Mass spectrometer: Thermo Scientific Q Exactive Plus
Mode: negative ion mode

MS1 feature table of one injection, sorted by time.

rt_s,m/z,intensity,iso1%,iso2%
97,209.049,2.7e5,8,-
97,491.194,1.8e5,21,-
97,406.104,1.7e5,16,-
97,153.033,1.2e5,-,-
97,292.140,1.2e5,19,-
97,360.099,1.0e5,-,-
97,215.104,8.7e4,-,-
97,99.045,7.9e4,-,-
98,266.090,5.9e5,10,-
98,214.072,3.5e5,9,-
98,284.026,2.7e5,8,-
98,205.035,2.3e5,8,-
98,275.010,8.8e4,-,-
98,109.041,8.1e4,-,-
99,186.077,1.0e5,-,-
100,201.088,7.4e4,-,-
101,235.073,1.3e5,13,-
101,302.136,8.8e4,-,-
102,243.048,1.5e5,-,-
102,194.049,2.3e5,-,-
103,144.067,6.5e5,7,-
103,138.056,1.5e5,8,-
105,94.030,8.6e4,-,-
105,138.020,3.1e5,6,-
106,188.093,1.0e5,10,-
106,260.114,7.8e4,-,-
108,259.094,1.1e5,12,-
108,184.062,3.8e5,8,-
109,163.061,6.7e5,-,-
111,163.061,8.2e5,6,1
113,495.170,4.6e5,20,8
113,478.180,2.6e5,21,7
114,262.039,1.5e5,10,-
114,392.120,1.5e5,18,-
114,346.126,1.3e5,11,-
114,267.074,4.7e5,12,-
115,181.037,1.1e5,-,-
115,611.137,1.5e5,25,6
117,201.125,1.3e5,-,-
117,627.132,1.0e5,25,-
118,211.073,7.3e5,10,1
118,174.077,3.8e5,8,-
120,408.105,8.7e4,21,-
121,215.140,1.4e5,10,-
121,350.146,9.9e4,-,-
124,239.068,1.1e5,12,-
124,202.072,7.6e5,8,1
125,288.120,1.3e5,16,-
125,216.088,7.2e4,-,-
125,126.997,7.7e4,-,-
127,246.991,1.2e5,8,13
127,232.044,8.6e4,-,-
127,215.054,8.0e4,-,-
130,165.042,4.4e5,-,-
130,595.142,1.4e5,-,-
131,145.051,2.7e5,6,-
132,179.039,3.1e5,7,6
133,188.093,4.6e5,8,-
133,87.045,2.3e5,-,-
133,205.036,1.7e5,7,-
136,241.899,1.8e5,-,-
137,214.880,2.1e5,-,-
138,161.082,1.1e5,-,-
139,215.140,1.8e5,11,-
139,179.035,8.1e4,11,-
140,295.094,9.7e4,16,-
140,88.988,6.3e5,-,-
144,360.142,8.4e4,16,-
145,88.988,7.7e5,-,-
146,213.125,4.1e5,11,-
146,228.038,8.3e4,-,-
147,257.078,7.4e4,12,-
147,270.048,8.5e4,-,-
148,177.023,8.8e4,9,-
148,222.041,2.0e5,12,-
148,208.062,8.0e4,-,-
148,262.130,6.6e5,12,1
148,277.087,2.0e5,12,4
148,325.125,1.4e5,12,-
150,144.067,1.9e5,9,-
151,112.986,5.4e5,-,-
151,117.056,3.4e5,-,-
152,191.056,4.2e5,7,-
152,131.035,2.8e5,-,-
153,230.997,1.1e5,-,-
155,326.992,7.2e4,13,-
156,277.060,8.2e4,11,32
157,241.083,5.4e5,-,-
158,406.162,1.1e5,23,-
158,173.082,8.1e4,11,-
160,429.076,3.4e5,22,15
160,96.970,1.9e5,-,-
160,474.073,1.3e5,-,-
160,446.066,7.6e4,21,30
161,312.095,5.0e5,12,2
161,375.091,3.2e5,12,-
161,437.083,1.1e5,26,-
161,593.147,1.0e5,31,-
161,548.149,8.7e4,34,22
161,610.137,7.1e4,32,-
161,318.010,2.1e5,14,7
161,351.005,7.9e4,20,-
161,218.013,7.5e4,-,-
162,112.986,5.6e5,-,-
162,147.045,3.7e5,10,-
162,231.932,2.7e5,-,-
162,248.922,7.3e4,-,-
162,428.068,7.2e4,-,-
162,232.059,4.0e5,10,-
162,232.029,1.2e5,9,-
162,281.099,1.0e5,10,-
163,146.966,4.9e5,-,-
163,310.002,3.5e5,-,-
163,254.067,1.5e5,12,-
163,308.994,1.3e5,-,-
163,343.982,8.0e4,-,-
165,158.082,6.7e5,-,-
165,145.051,1.7e5,8,-
165,217.120,1.1e5,-,-
167,88.988,6.5e5,-,-
168,267.074,1.0e5,-,-
170,101.024,2.2e5,-,-
171,113.024,9.9e4,7,-
172,187.861,9.6e4,-,-
172,253.131,7.1e5,12,1
173,299.136,1.2e5,15,-
173,161.046,7.1e5,6,1
173,88.988,7.1e5,-,-
174,190.929,3.6e5,-,-
174,147.012,1.8e5,-,-
174,99.009,1.1e5,-,-
176,159.066,1.3e5,-,-
176,244.131,8.1e4,13,-
177,258.146,8.7e4,12,-
178,88.988,7.6e5,2,-
179,88.004,1.1e5,-,-
179,202.072,1.1e5,-,-
180,201.125,2.1e5,-,-
180,152.035,1.6e5,9,-
180,303.102,1.1e5,13,-
181,101.025,2.2e5,-,-
182,88.988,6.8e5,-,-
183,243.099,8.3e4,11,-
184,156.067,8.6e4,10,22
185,87.045,4.5e5,4,-
185,216.013,7.7e4,-,-
186,218.046,9.3e4,-,-
186,230.960,9.3e4,-,-
186,112.986,4.9e5,-,-
187,88.988,6.9e5,-,-
190,226.036,1.1e5,12,-
191,225.089,1.8e5,12,-
191,88.988,7.1e5,-,-
192,231.135,1.1e5,12,-
193,217.120,1.4e5,10,-
193,207.932,3.7e5,-,-
193,147.067,1.0e5,7,-
194,198.937,5.3e5,-,-
196,88.988,6.8e5,-,-
196,328.152,9.7e4,-,-
200,179.035,1.0e5,11,-
200,88.988,6.8e5,-,-
200,227.104,8.6e4,-,-
201,245.115,8.0e5,10,1
202,259.130,6.2e5,12,1
205,281.099,4.4e5,10,2
205,286.091,7.4e4,11,-
207,203.083,1.7e5,-,-
208,258.146,1.4e5,12,-
210,88.988,6.0e5,-,-
210,241.899,3.4e5,-,-
211,207.088,8.8e5,9,1
211,214.880,2.6e5,4,33
211,207.919,7.5e4,-,-
214,179.039,1.5e5,7,5
214,329.184,8.3e4,15,-
214,316.152,8.7e4,15,-
215,221.067,1.3e5,-,-
218,201.125,2.9e5,10,-
218,261.008,7.6e4,12,-
220,235.926,3.6e5,-,-
221,187.109,7.9e5,8,-
222,346.163,1.4e5,15,-
226,245.097,2.3e5,13,-
227,227.141,9.3e4,11,-
228,570.136,1.5e5,24,5
230,227.104,2.5e5,11,-
232,101.025,2.1e5,-,-
234,206.046,5.1e5,-,-
235,259.130,4.5e5,11,2
235,285.056,7.8e4,14,-
235,153.020,4.9e5,7,-
236,316.152,1.3e5,17,-
236,188.093,2.5e5,9,-
236,554.141,1.4e5,21,-
236,340.116,8.3e4,17,-
238,118.059,4.6e5,-,-
240,138.056,1.2e5,9,-
240,197.093,1.1e5,10,-
240,101.024,2.2e5,-,-
